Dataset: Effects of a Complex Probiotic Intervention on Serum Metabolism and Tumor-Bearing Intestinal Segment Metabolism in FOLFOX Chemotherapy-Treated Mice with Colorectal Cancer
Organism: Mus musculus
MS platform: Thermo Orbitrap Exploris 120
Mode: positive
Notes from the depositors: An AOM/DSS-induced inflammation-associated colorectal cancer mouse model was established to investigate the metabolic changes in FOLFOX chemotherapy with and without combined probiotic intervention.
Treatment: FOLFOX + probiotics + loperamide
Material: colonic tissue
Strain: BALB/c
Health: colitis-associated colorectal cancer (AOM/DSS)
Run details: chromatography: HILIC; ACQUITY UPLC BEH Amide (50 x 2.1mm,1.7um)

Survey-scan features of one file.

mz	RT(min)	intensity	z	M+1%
536.165	0.25	2.6e7	1	48
708.511	0.25	1.4e7	1	49
680.480	0.25	1.2e7	-	-
554.176	0.25	9.5e6	1	48
629.195	0.25	8.3e6	-	-
706.597	0.25	8.0e6	1	46
704.582	0.25	7.5e6	1	49
610.184	0.25	4.8e6	-	-
708.612	0.25	4.5e6	1	51
664.457	0.25	3.5e6	-	-
408.293	0.26	3.0e7	-	-
680.582	0.26	1.2e7	1	46
429.372	0.26	1.0e7	-	-
652.551	0.26	1.0e7	1	42
654.566	0.26	6.7e6	-	-
445.367	0.26	6.3e6	1	36
430.378	0.26	5.8e6	1	28
678.566	0.26	5.4e6	-	-
427.357	0.26	3.8e6	-	-
352.321	0.27	1.9e7	-	-
393.286	0.27	1.3e7	-	-
336.326	0.27	9.5e6	-	-
414.321	0.27	7.3e6	-	-
532.353	0.27	4.6e6	-	-
394.352	0.27	3.4e6	-	-
504.322	0.27	3.2e6	-	-
272.258	0.28	2.6e7	-	-
453.167	0.28	1.7e7	-	-
280.263	0.28	9.6e6	-	-
296.243	0.28	8.8e6	-	-
488.300	0.28	6.5e6	-	-
294.227	0.28	6.4e6	-	-
482.405	0.28	5.1e6	-	-
340.269	0.28	5.1e6	-	-
468.389	0.28	4.7e6	-	-
424.363	0.28	4.1e6	-	-
310.258	0.28	3.8e6	-	-
438.378	0.28	3.7e6	-	-
280.211	0.28	3.6e6	-	-
308.243	0.28	3.4e6	-	-
354.285	0.28	3.2e6	-	-
228.195	0.29	1.8e7	1	15
251.185	0.29	1.5e7	-	-
282.227	0.29	7.8e6	-	-
512.415	0.29	6.7e6	-	-
309.227	0.29	5.7e6	-	-
268.211	0.29	5.1e6	-	-
526.431	0.29	4.8e6	-	-
782.568	0.30	2.8e8	1	49
810.599	0.30	1.9e8	1	47
784.582	0.30	1.7e8	1	43
808.583	0.30	9.1e7	1	48
806.568	0.30	7.9e7	1	48
834.599	0.30	3.7e7	1	47
794.605	0.30	2.3e7	1	46
768.589	0.30	1.9e7	1	45
836.613	0.30	1.9e7	1	44
766.574	0.30	1.9e7	1	50
832.583	0.30	1.6e7	1	45
838.629	0.30	1.1e7	1	47
792.589	0.30	1.0e7	1	47
750.541	0.30	9.8e6	1	46
770.604	0.30	8.1e6	1	46
830.568	0.30	7.5e6	1	51
748.527	0.30	7.3e6	1	46
742.574	0.30	7.0e6	1	48
87.176	0.30	6.1e6	-	-
796.582	0.30	5.9e6	1	45
752.558	0.30	5.5e6	-	-
818.605	0.30	4.5e6	-	-
772.620	0.30	4.0e6	1	55
90.179	0.30	4.0e6	-	-
774.542	0.30	3.8e6	1	53
758.568	0.31	2.8e8	1	46
760.582	0.31	2.4e8	1	43
786.598	0.31	2.0e8	1	45
732.553	0.31	6.6e7	1	45
734.567	0.31	3.5e7	1	40
756.553	0.31	2.5e7	1	43
746.605	0.31	2.2e7	1	43
780.552	0.31	1.6e7	1	51
744.589	0.31	1.6e7	1	53
730.537	0.31	1.1e7	1	47
724.527	0.31	1.0e7	1	43
706.537	0.31	9.8e6	1	45
746.567	0.31	9.8e6	-	-
772.583	0.31	9.0e6	-	-
744.552	0.31	8.1e6	1	45
718.574	0.31	7.0e6	-	-
768.551	0.31	6.8e6	-	-
774.598	0.31	4.9e6	-	-
804.552	0.31	4.8e6	-	-
754.536	0.31	4.2e6	-	-
720.552	0.31	3.8e6	1	41
770.565	0.31	3.5e6	-	-
796.524	0.32	3.6e6	1	45
798.538	0.32	3.2e6	1	40
259.151	0.35	3.5e6	-	-
145.076	0.36	8.1e6	1	11
237.169	0.36	7.3e6	1	12
169.076	0.37	7.6e7	1	12
171.091	0.37	1.6e7	1	11
189.123	0.37	9.6e6	1	8
237.123	0.37	5.5e6	1	12
285.075	0.37	4.9e6	1	16
281.196	0.37	4.6e6	1	13
189.066	0.37	4.5e6	1	10
217.154	0.37	4.4e6	1	10
196.097	0.37	3.2e6	-	-
104.070	0.38	1.5e7	1	4
203.139	0.38	1.5e7	1	10
223.154	0.38	1.3e7	1	12
267.134	0.38	9.6e6	1	13
245.136	0.38	5.1e6	1	10
233.149	0.39	1.2e7	1	10
134.081	0.39	4.4e6	-	-
267.180	0.39	4.1e6	1	12
243.170	0.39	3.6e6	-	-
325.248	0.39	3.2e6	-	-
90.055	0.40	1.2e7	-	-
330.336	0.40	1.1e7	1	22
209.138	0.40	1.1e7	1	9
358.368	0.40	1.0e7	1	23
253.118	0.40	9.2e6	1	13
231.120	0.40	4.1e6	-	-
219.134	0.40	3.9e6	1	10
766.560	0.41	7.9e6	-	-
370.277	0.41	7.6e6	-	-
302.305	0.41	4.3e6	-	-
192.159	0.41	4.2e6	1	8
274.273	0.42	1.1e9	1	17
304.284	0.42	5.2e6	1	20
304.300	0.42	3.2e6	1	25
318.300	0.43	1.5e7	1	17
482.329	0.43	1.1e7	1	29
123.055	0.45	2.2e8	1	7
195.122	0.45	3.1e7	1	9
217.104	0.45	1.9e7	1	8
127.080	0.45	1.1e7	1	7
240.180	0.45	9.7e6	1	10
175.107	0.45	5.8e6	1	10
233.078	0.45	5.8e6	1	9
246.242	0.45	3.5e6	-	-
279.137	0.45	3.2e6	-	-
173.078	0.45	3.2e6	-	-
212.149	0.45	3.1e6	-	-
74.096	0.46	1.5e7	-	-
239.149	0.46	1.3e7	1	12
151.096	0.46	5.0e6	1	8
284.206	0.46	4.8e6	1	10
256.175	0.46	4.1e6	1	11
191.102	0.47	7.8e6	1	8
120.065	0.47	7.0e6	1	4
161.092	0.48	1.4e7	1	7
328.321	0.48	1.4e7	1	22
300.201	0.48	4.9e6	1	13
310.310	0.48	4.5e6	1	21
283.175	0.48	4.4e6	1	12
235.107	0.49	1.2e7	1	13
227.175	0.49	1.2e7	1	14
218.211	0.49	4.4e6	1	11
300.289	0.50	2.7e7	1	20
282.279	0.50	1.4e7	1	19
344.228	0.50	7.2e6	1	16
111.055	0.51	6.9e6	1	6
74.096	0.52	1.5e7	-	-
388.254	0.52	8.0e6	1	17
108.055	0.52	4.0e6	1	6
187.107	0.53	8.9e6	-	-
102.128	0.53	4.5e6	-	-
147.076	0.54	2.0e7	1	6
244.263	0.54	8.3e6	1	15
432.280	0.54	7.9e6	1	19
177.087	0.54	7.4e6	1	7
145.097	0.54	3.9e6	-	-
854.568	0.56	1.2e7	1	55
816.589	0.56	9.7e6	1	56
856.582	0.56	6.8e6	1	52
476.306	0.56	6.0e6	1	20
886.630	0.56	5.9e6	1	54
888.644	0.56	3.6e6	1	50
298.096	0.56	3.3e6	-	-
834.598	0.57	9.2e7	1	51
794.604	0.57	5.8e7	1	49
766.573	0.57	5.8e7	1	50
836.613	0.57	4.5e7	1	44
832.583	0.57	4.2e7	1	52
792.589	0.57	3.3e7	1	49
790.574	0.57	2.1e7	1	52
830.568	0.57	1.8e7	1	52
818.604	0.57	1.8e7	1	57
774.542	0.57	1.6e7	1	48
858.599	0.57	9.3e6	1	55
776.556	0.57	9.3e6	1	50
820.620	0.57	9.3e6	1	46
860.614	0.57	8.3e6	1	51
864.645	0.57	7.5e6	1	52
822.636	0.57	5.9e6	1	60
862.630	0.57	5.8e6	1	61
92.734	0.57	4.1e6	-	-
810.598	0.58	3.2e8	1	50
808.582	0.58	1.4e8	1	49
768.588	0.58	2.8e7	1	44
750.542	0.58	2.5e7	1	45
838.629	0.58	2.4e7	1	48
748.526	0.58	1.6e7	1	48
90.067	0.58	1.4e7	-	-
752.557	0.58	1.3e7	1	49
90.179	0.58	7.4e6	-	-
89.843	0.58	6.2e6	-	-
87.064	0.58	4.8e6	-	-
848.555	0.58	4.1e6	1	45
89.955	0.58	3.2e6	-	-
806.568	0.59	1.0e8	1	49
724.526	0.59	1.9e7	1	45
804.551	0.59	8.8e6	1	50
796.582	0.59	7.6e6	1	51
332.330	0.59	6.8e6	1	24
782.567	0.60	3.1e8	1	50
86.953	0.60	1.4e7	-	-
770.603	0.60	1.0e7	1	46
742.574	0.60	7.8e6	1	48
84.510	0.60	6.6e6	1	7
87.176	0.60	6.1e6	-	-
772.620	0.60	5.1e6	1	49
820.524	0.60	3.8e6	1	52
84.397	0.60	3.1e6	-	-
786.598	0.61	2.2e8	1	46
784.582	0.61	1.7e8	1	44
304.299	0.61	1.8e7	1	22
744.589	0.61	1.8e7	1	49
780.551	0.61	1.8e7	1	48
87.400	0.61	9.3e6	-	-
87.512	0.61	4.5e6	-	-
87.288	0.61	3.2e6	-	-
774.598	0.62	6.6e6	1	46
726.539	0.62	4.6e6	1	36
760.582	0.63	3.2e8	1	43
756.552	0.63	2.9e7	1	46
746.605	0.63	2.8e7	1	44
84.510	0.63	1.3e7	-	-
768.552	0.63	1.1e7	1	48
772.583	0.63	1.1e7	1	48
766.536	0.63	6.1e6	1	49
284.331	0.63	4.1e6	1	18
758.568	0.64	3.7e8	1	47
84.286	0.64	1.7e7	-	-
84.397	0.64	8.2e6	-	-
84.621	0.64	6.3e6	-	-
764.521	0.64	5.8e6	1	48
81.395	0.64	4.7e6	-	-
716.558	0.64	3.1e6	1	52
746.567	0.65	1.5e7	1	45
718.574	0.65	1.1e7	1	42
796.524	0.65	5.4e6	1	45
754.536	0.65	4.9e6	1	58
770.565	0.65	4.8e6	1	40
798.538	0.65	4.5e6	-	-
702.542	0.65	3.7e6	1	38
732.552	0.67	1.0e8	-	-
730.537	0.67	1.6e7	1	45
744.552	0.67	1.5e7	1	45
740.521	0.67	6.5e6	1	49
372.243	0.68	4.2e6	1	29
228.268	0.69	3.2e6	1	15
111.055	0.69	3.2e6	-	-
734.567	0.70	6.4e7	1	43
733.556	0.70	4.5e7	-	-
706.537	0.70	2.4e7	1	44
720.552	0.70	7.6e6	1	42
742.536	0.70	6.9e6	1	48
718.536	0.70	6.2e6	1	44
716.521	0.70	5.9e6	1	43
81.395	0.70	4.8e6	-	-
704.521	0.71	5.0e6	1	42
74.096	0.76	1.1e7	-	-
111.055	0.79	5.4e6	-	-
703.575	0.81	4.4e6	1	41
169.076	0.82	3.8e6	-	-
346.331	0.82	3.6e6	1	21
74.096	0.85	1.2e7	-	-
175.082	0.85	3.6e6	1	6
355.246	0.87	3.6e6	1	19
333.263	0.87	3.4e6	1	21
230.247	0.88	2.1e7	1	15
297.242	0.88	3.5e6	1	18
318.300	0.90	8.3e7	1	20
785.591	0.90	2.6e7	-	-
485.287	0.90	5.8e6	1	27
807.573	0.90	4.1e6	-	-
353.232	0.91	2.1e7	1	23
218.113	0.91	7.3e6	1	8
200.103	0.91	4.1e6	1	8
467.276	0.91	3.5e6	1	22
74.096	1.02	1.2e7	-	-
130.159	1.02	3.9e6	-	-
136.062	1.03	1.4e7	-	-
136.062	1.06	4.3e7	1	6
74.096	1.06	1.3e7	-	-
130.159	1.06	6.5e6	1	8
709.072	1.12	8.8e6	1	7
713.066	1.13	2.0e7	1	7
711.069	1.13	1.7e7	1	7
717.060	1.13	9.1e6	1	6
338.050	1.13	3.7e6	-	-
74.096	1.17	7.4e6	-	-
138.043	1.17	4.1e6	-	-
529.338	1.21	7.0e6	1	34
137.045	1.22	8.0e8	1	5
273.084	1.22	6.1e7	1	10
114.066	1.22	3.9e7	1	4
159.027	1.22	1.7e7	1	6
138.043	1.22	1.1e7	-	-
250.104	1.22	1.1e7	1	10
295.066	1.22	6.9e6	1	9
268.104	1.25	7.1e7	1	10
137.054	1.25	5.1e6	-	-
182.103	1.29	1.3e7	1	8
239.106	1.29	1.2e7	1	8
175.001	1.32	1.8e7	1	6
74.096	1.32	1.1e7	-	-
279.170	1.32	3.8e6	1	15
74.096	1.41	1.4e7	-	-
198.062	1.45	4.6e6	1	8
74.096	1.46	1.5e7	-	-
448.342	1.46	6.2e6	1	29
428.373	1.49	1.5e7	1	28
426.358	1.52	1.1e7	1	27
133.072	1.55	9.1e6	1	3
155.054	1.55	7.1e6	1	3
245.186	1.55	5.7e6	1	12
141.999	1.56	6.2e6	1	2
424.342	1.56	4.8e6	1	31
102.128	1.58	7.7e6	1	6
400.342	1.59	2.7e7	1	26
111.055	1.62	3.2e6	-	-
811.668	1.63	1.7e7	1	53
74.096	1.63	1.6e7	-	-
813.683	1.63	1.5e7	1	50
785.652	1.64	3.3e6	1	51
783.637	1.66	3.1e6	1	48
78.175	1.67	8.8e6	-	-
372.310	1.67	4.3e6	1	24
757.621	1.67	3.5e6	1	53
731.605	1.70	4.2e7	1	44
729.590	1.70	1.6e7	1	44
379.295	1.70	5.2e6	1	19
717.590	1.71	6.8e6	1	44
78.175	1.73	2.9e7	-	-
725.556	1.73	2.2e7	1	42
741.530	1.73	1.5e7	1	44
78.287	1.73	1.3e7	-	-
181.028	1.73	3.4e6	1	8
184.073	1.73	3.2e6	1	6
703.573	1.74	6.4e8	1	44
701.559	1.74	4.0e7	1	42
568.339	1.75	1.9e7	1	33
689.558	1.75	1.6e7	1	44
155.174	1.75	1.4e7	1	7
508.376	1.75	4.0e6	1	28
146.117	1.76	2.1e7	1	7
494.360	1.76	3.5e6	1	29
544.339	1.77	6.8e7	1	31
147.091	1.77	5.1e7	1	11
675.543	1.77	1.4e7	1	39
506.360	1.77	1.0e7	1	27
178.134	1.77	9.3e6	1	11
279.079	1.77	5.5e6	1	14
88.112	1.77	4.6e6	-	-
608.464	1.78	1.5e7	1	37
74.096	1.78	1.5e7	-	-
231.170	1.78	7.4e6	1	12
165.051	1.78	5.4e6	-	-
492.345	1.78	3.7e6	1	27
466.329	1.79	4.5e7	1	25
606.449	1.79	1.1e7	1	34
594.449	1.79	5.1e6	1	38
604.433	1.79	3.8e6	1	30
480.344	1.80	7.2e7	1	26
526.292	1.80	7.2e6	1	29
502.269	1.80	3.3e6	1	24
464.313	1.81	1.3e8	1	26
580.433	1.81	2.8e7	1	32
486.295	1.81	5.5e6	1	29
112.050	1.81	5.4e6	1	5
904.588	1.81	4.4e6	1	52
542.322	1.81	3.9e6	1	33
592.433	1.81	3.6e6	1	32
520.339	1.82	1.8e8	1	29
578.417	1.82	3.3e7	1	34
502.292	1.82	1.3e7	1	28
452.313	1.82	7.3e6	1	24
533.324	1.82	7.0e6	1	32
576.402	1.82	6.0e6	1	35
566.417	1.82	5.0e6	1	33
249.126	1.82	4.9e6	1	12
600.401	1.82	4.3e6	1	37
901.604	1.82	3.7e6	1	32
462.297	1.84	1.9e7	1	25
574.385	1.84	5.0e6	1	33
